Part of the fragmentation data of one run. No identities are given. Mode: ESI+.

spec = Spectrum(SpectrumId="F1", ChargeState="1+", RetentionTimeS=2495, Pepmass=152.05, peakList=[(152.0477, 100), (59.0740, 19), (58.0662, 16), (56.0731, 2), (50.0362, 2)])

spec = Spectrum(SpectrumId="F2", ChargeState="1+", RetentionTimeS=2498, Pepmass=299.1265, peakList=[(243.0645, 10), (212.8351, 6), (187.0020, 100), (169.0853, 6), (160.1316, 6), (153.0141, 9), (130.9391, 35), (122.0065, 6), (85.1154, 5), (57.0711, 5)])

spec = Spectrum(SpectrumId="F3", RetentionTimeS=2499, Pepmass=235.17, peakList=[(235.1700, 100), (212.8308, 3), (179.1082, 3), (144.9935, 25), (128.9541, 51), (112.0741, 4), (105.9350, 2), (105.9273, 3)])

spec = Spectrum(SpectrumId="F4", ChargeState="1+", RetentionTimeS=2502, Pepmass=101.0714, peakList=[(101.0719, 5), (83.0866, 3), (60.0455, 6), (59.0615, 100)])

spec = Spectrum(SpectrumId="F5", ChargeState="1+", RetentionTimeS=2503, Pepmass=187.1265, peakList=[(187.1270, 95), (142.0687, 2), (105.0488, 3), (88.0225, 100), (83.0863, 16)])

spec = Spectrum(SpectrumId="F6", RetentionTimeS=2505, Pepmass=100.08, peakList=[(100.0765, 48), (83.0865, 11), (60.0455, 5), (59.0615, 100), (55.0554, 5)])

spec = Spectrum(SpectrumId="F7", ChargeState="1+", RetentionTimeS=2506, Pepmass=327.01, peakList=[(276.8080, 3), (251.0009, 17), (212.8389, 4), (174.9927, 57), (98.9850, 100), (81.0412, 3), (76.9782, 3)])

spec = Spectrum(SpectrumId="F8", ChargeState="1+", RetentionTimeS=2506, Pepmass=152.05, peakList=[(152.0476, 100), (107.0867, 3), (59.0740, 19), (58.0663, 12)])

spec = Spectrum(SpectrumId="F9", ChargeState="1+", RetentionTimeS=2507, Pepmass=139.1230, peakList=[(139.1232, 100), (102.9920, 5), (83.0863, 11)])

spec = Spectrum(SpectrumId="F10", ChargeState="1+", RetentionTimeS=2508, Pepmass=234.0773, peakList=[(234.0775, 68), (162.1285, 6), (144.9934, 100), (128.9540, 43), (112.0741, 38), (109.9916, 6), (88.0224, 6), (70.0153, 5), (62.9933, 5), (56.0701, 6), (54.9106, 5)])

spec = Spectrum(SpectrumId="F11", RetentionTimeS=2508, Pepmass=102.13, peakList=[(102.1285, 73), (74.0974, 10), (74.0610, 3), (60.0648, 6), (60.0455, 6), (59.0615, 100), (58.0662, 3)])

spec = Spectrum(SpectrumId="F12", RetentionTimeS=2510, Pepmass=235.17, peakList=[(235.1698, 100), (179.1066, 4), (144.9936, 19), (128.9539, 21), (112.0732, 3), (98.0038, 3), (85.0647, 3)])

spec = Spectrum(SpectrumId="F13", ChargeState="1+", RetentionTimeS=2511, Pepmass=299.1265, peakList=[(243.0648, 11), (187.0015, 100), (130.9390, 41), (127.9540, 6), (54.0789, 6)])

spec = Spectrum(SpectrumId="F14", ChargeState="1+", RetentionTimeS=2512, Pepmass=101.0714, peakList=[(101.0717, 6), (60.0455, 5), (59.0615, 100)])

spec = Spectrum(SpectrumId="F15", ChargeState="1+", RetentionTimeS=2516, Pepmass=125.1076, peakList=[(125.1079, 100), (111.0215, 38), (79.0542, 3), (69.0457, 5), (59.9676, 3)])

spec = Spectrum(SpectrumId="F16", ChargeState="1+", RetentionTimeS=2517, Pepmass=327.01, peakList=[(251.0007, 18), (174.9927, 56), (111.9143, 3), (98.9849, 100), (75.0744, 3), (63.0832, 3), (62.8952, 2), (52.9936, 3)])

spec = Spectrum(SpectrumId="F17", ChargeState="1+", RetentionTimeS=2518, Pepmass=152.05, peakList=[(152.0478, 100), (89.0606, 4), (78.0708, 4), (59.0740, 19), (58.0662, 16)])

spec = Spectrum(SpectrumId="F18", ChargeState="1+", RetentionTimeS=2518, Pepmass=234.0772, peakList=[(234.0779, 61), (212.8587, 5), (147.9336, 6), (144.9935, 100), (128.9540, 20), (112.0739, 25), (83.8750, 5)])

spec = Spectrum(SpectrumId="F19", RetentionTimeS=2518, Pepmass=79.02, peakList=[(79.0222, 100), (63.9988, 69), (62.3542, 2), (62.0196, 3), (61.0118, 21), (59.1080, 2), (58.3707, 2), (56.5284, 2), (53.2093, 2)])

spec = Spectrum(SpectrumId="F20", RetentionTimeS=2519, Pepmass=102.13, peakList=[(102.1285, 67), (74.0974, 10), (74.0610, 3), (60.0648, 6), (60.0584, 2), (60.0455, 6), (59.0615, 100), (58.0662, 4)])

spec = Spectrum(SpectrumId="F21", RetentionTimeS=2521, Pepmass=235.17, peakList=[(235.1698, 100), (179.1082, 4), (162.0209, 4), (154.8942, 3), (144.9934, 30), (128.9539, 16), (125.1355, 3), (112.0740, 6), (80.9321, 3), (75.9348, 3)])

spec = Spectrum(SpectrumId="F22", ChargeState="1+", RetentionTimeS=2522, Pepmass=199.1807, peakList=[(199.1816, 75), (179.1993, 2), (142.1628, 2), (111.1174, 30), (100.0766, 31), (83.0867, 3), (74.0974, 100), (69.0708, 22)])

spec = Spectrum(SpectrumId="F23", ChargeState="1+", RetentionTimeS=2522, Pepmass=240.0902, peakList=[(240.0911, 100), (168.0699, 15), (73.0295, 43)])

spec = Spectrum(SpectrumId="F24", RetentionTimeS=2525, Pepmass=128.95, peakList=[(69.9727, 12), (69.0710, 14), (62.9829, 100), (55.0553, 14)])

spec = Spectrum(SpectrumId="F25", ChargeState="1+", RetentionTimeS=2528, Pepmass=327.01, peakList=[(251.0008, 19), (236.0847, 4), (213.7618, 4), (212.8502, 3), (174.9925, 44), (170.0443, 3), (131.1049, 3), (126.9976, 3), (98.9850, 100)])

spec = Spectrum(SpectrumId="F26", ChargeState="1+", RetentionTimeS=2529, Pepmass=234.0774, peakList=[(234.0786, 80), (144.9938, 100), (129.9428, 7), (128.9544, 9), (112.0741, 35), (88.0225, 8), (85.0267, 5), (63.9090, 5)])

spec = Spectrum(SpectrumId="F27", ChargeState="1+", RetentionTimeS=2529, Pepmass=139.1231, peakList=[(139.1234, 100), (98.9851, 10), (98.9764, 7), (83.0865, 23), (74.0802, 6), (69.9874, 6), (57.9341, 5), (57.0433, 5)])

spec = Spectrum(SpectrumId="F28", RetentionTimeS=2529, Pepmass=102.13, peakList=[(102.1286, 54), (74.0974, 7), (74.0611, 4), (60.0649, 6), (60.0455, 6), (59.0615, 100), (58.0663, 3)])

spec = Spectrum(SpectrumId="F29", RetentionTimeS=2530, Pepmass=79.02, peakList=[(79.0222, 100), (69.6877, 2), (65.3358, 2), (63.9988, 90), (62.9397, 2), (62.0197, 9), (61.0117, 22), (53.2085, 2)])

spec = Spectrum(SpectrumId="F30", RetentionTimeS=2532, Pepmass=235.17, peakList=[(235.1700, 100), (179.1078, 3), (146.9892, 3), (144.9938, 23), (128.9539, 5), (112.0741, 7), (93.0223, 3)])

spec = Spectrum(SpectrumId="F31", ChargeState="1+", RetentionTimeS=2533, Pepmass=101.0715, peakList=[(101.0718, 5), (60.0455, 6), (59.0615, 100)])

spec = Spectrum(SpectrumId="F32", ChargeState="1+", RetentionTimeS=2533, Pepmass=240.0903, peakList=[(240.0908, 100), (168.0700, 22), (89.0608, 6), (73.0295, 38)])

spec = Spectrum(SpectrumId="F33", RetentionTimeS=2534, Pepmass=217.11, peakList=[(217.1072, 100), (174.0838, 6), (173.0812, 36), (155.0704, 25), (111.0449, 18), (88.0219, 4), (83.0506, 4), (59.0381, 4)])

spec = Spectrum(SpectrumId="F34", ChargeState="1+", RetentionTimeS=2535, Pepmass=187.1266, peakList=[(187.1272, 89), (142.0695, 4), (104.9933, 4), (88.0225, 100), (83.0866, 13)])

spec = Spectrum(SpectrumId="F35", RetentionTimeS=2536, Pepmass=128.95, peakList=[(127.0486, 18), (88.0769, 20), (83.0865, 17), (62.9828, 100), (55.0552, 15)])

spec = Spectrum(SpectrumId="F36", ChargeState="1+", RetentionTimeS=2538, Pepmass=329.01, peakList=[(310.8013, 4), (252.9975, 7), (176.9900, 20), (174.9923, 39), (123.9262, 4), (98.9850, 100), (90.1035, 4), (84.0362, 3), (58.0821, 3)])

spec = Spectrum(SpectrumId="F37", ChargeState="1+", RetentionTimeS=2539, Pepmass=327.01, peakList=[(327.0072, 4), (251.0006, 20), (174.9925, 41), (146.8117, 3), (98.9850, 100)])

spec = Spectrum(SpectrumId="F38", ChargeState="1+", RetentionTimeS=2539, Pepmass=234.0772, peakList=[(234.0777, 75), (197.6743, 6), (190.5565, 5), (166.7074, 5), (144.9937, 100), (112.0740, 27), (106.4997, 5), (79.6517, 5), (51.7649, 4)])

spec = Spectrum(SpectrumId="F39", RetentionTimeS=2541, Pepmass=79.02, peakList=[(79.0222, 100), (73.9676, 2), (69.9938, 2), (63.9989, 58), (62.0198, 6), (61.0118, 18), (56.7678, 2)])

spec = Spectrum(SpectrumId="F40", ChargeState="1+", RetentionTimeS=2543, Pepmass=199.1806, peakList=[(199.1814, 66), (111.1176, 29), (100.0766, 32), (83.0865, 3), (75.1009, 2), (74.0975, 100), (72.0453, 3), (71.0499, 2), (69.0710, 22)])

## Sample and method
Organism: Sphingomonas_sp
Mass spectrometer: Q Exactive
Preparation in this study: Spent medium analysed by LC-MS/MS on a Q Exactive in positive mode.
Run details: strain: URHD0057; method: Q Exactive, positive mode, LC-MS/MS; material: spent medium; treatment: bacterial isolate incubation in plant exudates
Dataset: Avena isolates exudates uptake
MassIVE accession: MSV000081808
